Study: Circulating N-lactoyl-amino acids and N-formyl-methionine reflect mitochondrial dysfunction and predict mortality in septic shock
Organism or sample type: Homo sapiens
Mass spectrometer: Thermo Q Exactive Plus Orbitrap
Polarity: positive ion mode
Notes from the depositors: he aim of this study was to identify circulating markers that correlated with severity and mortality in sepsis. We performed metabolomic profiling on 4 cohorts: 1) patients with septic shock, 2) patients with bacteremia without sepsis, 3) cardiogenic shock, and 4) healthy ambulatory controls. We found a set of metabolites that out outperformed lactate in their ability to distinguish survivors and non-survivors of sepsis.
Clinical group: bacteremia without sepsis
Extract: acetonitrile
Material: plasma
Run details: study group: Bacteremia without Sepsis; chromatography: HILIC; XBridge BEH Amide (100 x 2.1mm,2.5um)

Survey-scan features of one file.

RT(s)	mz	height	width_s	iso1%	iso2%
314	102.091	2.9e5	28	-	-
314	261.088	2.3e5	19	-	-
314	451.121	2.2e5	6	-	-
314	82.945	2.2e5	5	-	-
314	164.092	2.0e5	12	-	-
314	191.139	1.7e5	15	-	-
314	180.049	1.4e5	7	-	-
314	175.119	1.1e5	23	-	-
314	171.113	9.3e4	11	-	-
314	289.072	9.1e4	8	-	-
314	119.086	6.6e4	19	-	-
314	225.207	6.1e4	12	-	-
314	205.086	5.7e4	12	-	-
315	344.134	1.0e6	6	-	-
315	127.050	9.1e5	6	-	-
315	343.064	9.0e5	5	-	-
315	366.116	7.8e5	5	-	-
315	240.061	6.3e5	5	-	-
315	350.154	5.8e5	6	-	-
315	189.123	4.8e5	5	-	-
315	372.136	4.3e5	4	-	-
315	202.069	3.4e5	10	-	-
315	291.107	3.3e5	4	-	-
315	146.092	3.2e5	7	-	-
315	187.144	3.1e5	13	-	-
315	307.026	3.0e5	8	-	-
315	359.124	2.9e5	9	-	-
315	81.045	1.9e5	12	-	-
315	191.103	1.9e5	6	-	-
315	163.110	1.9e5	5	-	-
315	407.076	1.6e5	8	-	-
315	208.089	1.6e5	8	-	-
315	446.166	1.5e5	7	-	-
315	112.051	1.4e5	7	-	-
315	386.125	1.1e5	13	-	-
315	208.118	1.0e5	6	-	-
315	210.073	9.0e4	20	-	-
315	355.093	8.9e4	6	-	-
315	155.043	6.2e4	6	-	-
315	261.077	5.1e4	8	-	-
315	199.181	4.9e4	17	-	-
317	205.118	7.8e5	7	10	-
317	254.100	5.0e5	7	11	-
317	413.141	4.5e5	6	-	-
317	132.077	3.7e5	6	-	-
317	156.077	2.8e5	16	-	-
317	271.092	2.8e5	6	-	-
317	229.088	2.4e5	5	-	-
317	249.085	1.6e5	6	-	-
317	287.070	1.4e5	6	-	-
317	265.105	1.3e5	5	-	-
317	139.050	1.1e5	13	-	-
317	318.095	1.0e5	5	-	-
317	374.057	8.5e4	5	-	-
317	208.065	8.0e4	6	-	-
317	192.102	7.7e4	5	-	-
317	98.071	7.7e4	14	-	-
317	72.044	5.2e4	10	-	-
317	217.155	4.8e4	7	-	-
317	187.108	4.8e4	8	-	-
317	139.098	4.6e4	7	-	-
317	312.050	4.4e4	6	-	-
317	206.067	4.1e4	8	-	-
318	114.091	1.1e6	11	7	-
318	191.018	7.3e5	5	-	-
318	334.139	5.2e5	6	-	-
318	120.066	5.1e5	11	-	-
318	147.113	5.0e5	10	-	-
318	592.317	4.9e5	5	-	-
318	88.076	4.6e5	14	-	-
318	215.139	3.2e5	20	-	-
318	100.076	3.1e5	10	-	-
318	385.121	2.6e5	6	-	-
318	245.161	2.3e5	6	-	-
318	252.143	2.1e5	6	-	-
318	313.046	1.8e5	8	-	-
318	359.046	1.8e5	5	-	-
318	208.100	1.3e5	5	-	-
318	194.102	1.2e5	16	-	-
318	503.278	1.0e5	4	-	-
318	227.139	1.0e5	6	-	-
318	74.024	9.6e4	7	-	-
318	227.102	8.8e4	13	-	-
318	172.097	6.9e4	8	-	-
318	277.069	4.6e4	6	-	-
318	82.053	4.5e4	6	-	-
319	267.120	8.1e5	6	-	-
319	102.055	3.6e5	6	-	-
319	388.074	3.5e5	6	-	-
319	346.222	3.2e5	5	-	-
319	267.109	2.9e5	5	-	-
319	432.064	2.0e5	7	-	-
319	125.071	1.7e5	22	-	-
319	227.128	1.3e5	5	-	-
319	170.092	1.1e5	16	-	-
319	306.030	7.7e4	7	-	-
319	175.144	5.8e4	6	-	-
319	76.076	5.2e4	8	-	-
320	548.291	1.2e6	5	25	-
320	277.089	1.2e6	4	12	-
320	212.999	6.4e5	7	-	-
320	306.155	5.3e5	5	-	-
320	93.065	4.5e5	6	-	-
320	531.182	4.0e5	4	-	-
320	344.207	3.4e5	5	-	-
320	85.040	2.2e5	117	-	-
320	413.096	2.0e5	4	-	-
320	173.129	1.2e5	11	-	-
320	178.107	9.6e4	6	-	-
320	275.068	6.7e4	8	-	-
320	97.040	6.5e4	19	-	-
320	100.039	4.4e4	12	-	-
320	393.184	3.6e4	7	-	-
320	228.232	3.3e4	6	-	-
321	117.066	1.2e6	6	6	-
321	119.073	9.0e5	6	-	-
321	160.097	8.2e5	5	-	-
321	249.037	3.6e5	4	-	-
321	75.055	2.1e5	15	-	-
321	279.048	1.8e5	4	-	-
321	159.077	1.8e5	5	-	-
321	182.118	1.1e5	5	-	-
321	104.992	9.0e4	10	-	-
321	108.046	6.1e4	7	-	-
321	144.079	5.2e4	6	-	-
321	115.123	4.1e4	6	-	-
321	116.082	3.8e4	6	-	-
323	245.107	7.8e5	4	-	-
323	194.118	5.1e5	42	-	-
323	375.098	1.9e5	15	-	-
323	218.043	1.8e5	8	-	-
323	281.090	5.7e4	5	-	-
324	481.168	9.6e5	4	-	-
324	146.118	8.0e5	6	-	-
324	283.063	5.7e5	5	-	-
324	199.084	4.1e5	7	-	-
324	176.128	3.9e5	5	-	-
324	78.956	2.7e5	6	-	-
324	162.899	2.5e5	8	-	-
324	244.948	2.4e5	8	-	-
324	414.744	2.2e5	5	-	-
324	370.754	1.5e5	6	-	-
325	200.068	1.1e6	6	-	-
325	186.053	5.4e5	7	-	-
325	204.042	3.9e5	7	-	-
325	460.239	3.6e5	5	25	-
325	198.053	3.1e5	6	-	-
325	179.982	1.9e5	6	-	-
325	158.021	1.9e5	5	-	-
325	212.956	1.1e5	8	-	-
325	314.845	1.0e5	7	-	-
326	267.111	4.0e5	13	-	-
326	263.002	2.9e5	7	-	-
326	768.694	2.2e5	8	-	-
326	232.074	1.9e5	6	-	-
326	572.741	1.9e5	6	-	-
326	158.040	1.1e5	13	-	-
326	94.925	9.5e4	4	-	-
326	672.695	8.1e4	6	-	-
327	374.809	1.1e6	14	-	-
327	472.785	9.5e5	8	-	-
327	122.925	9.1e5	13	-	-
327	512.874	5.5e5	6	-	-
327	668.737	5.3e5	7	-	-
327	256.982	5.0e5	8	-	-
327	428.795	4.6e5	13	-	-
327	474.784	4.0e5	7	-	-
327	121.923	3.9e5	14	-	-
327	182.058	3.6e5	6	-	-
327	166.951	3.4e5	9	-	-
327	356.855	3.4e5	8	-	-
327	474.765	3.2e5	7	-	-
327	670.738	3.1e5	7	-	-
327	632.782	3.1e5	10	-	-
327	474.802	2.9e5	8	-	-
327	688.720	2.7e5	3	-	-
327	806.653	2.6e5	5	-	-
327	526.772	2.6e5	7	-	-
327	534.805	2.5e5	7	-	-
327	169.961	2.5e5	7	-	-
327	94.926	2.1e5	14	-	-
327	572.761	2.1e5	6	-	-
327	434.830	2.0e5	12	-	-
327	514.872	1.9e5	7	-	-
327	610.717	1.8e5	8	-	-
327	237.040	1.8e5	8	-	-
327	390.858	1.8e5	7	-	-
327	670.716	1.8e5	8	-	-
327	315.879	1.7e5	8	-	-
327	770.694	1.6e5	5	-	-
327	572.780	1.5e5	8	-	-
327	722.726	1.5e5	5	-	-
327	634.761	1.5e5	5	-	-
327	121.916	1.4e5	10	-	-
327	728.759	1.4e5	9	-	-
327	338.851	1.3e5	12	-	-
327	182.888	1.2e5	12	-	-
327	748.762	8.8e4	5	-	-
327	358.853	8.7e4	5	-	-
327	634.740	8.4e4	6	-	-
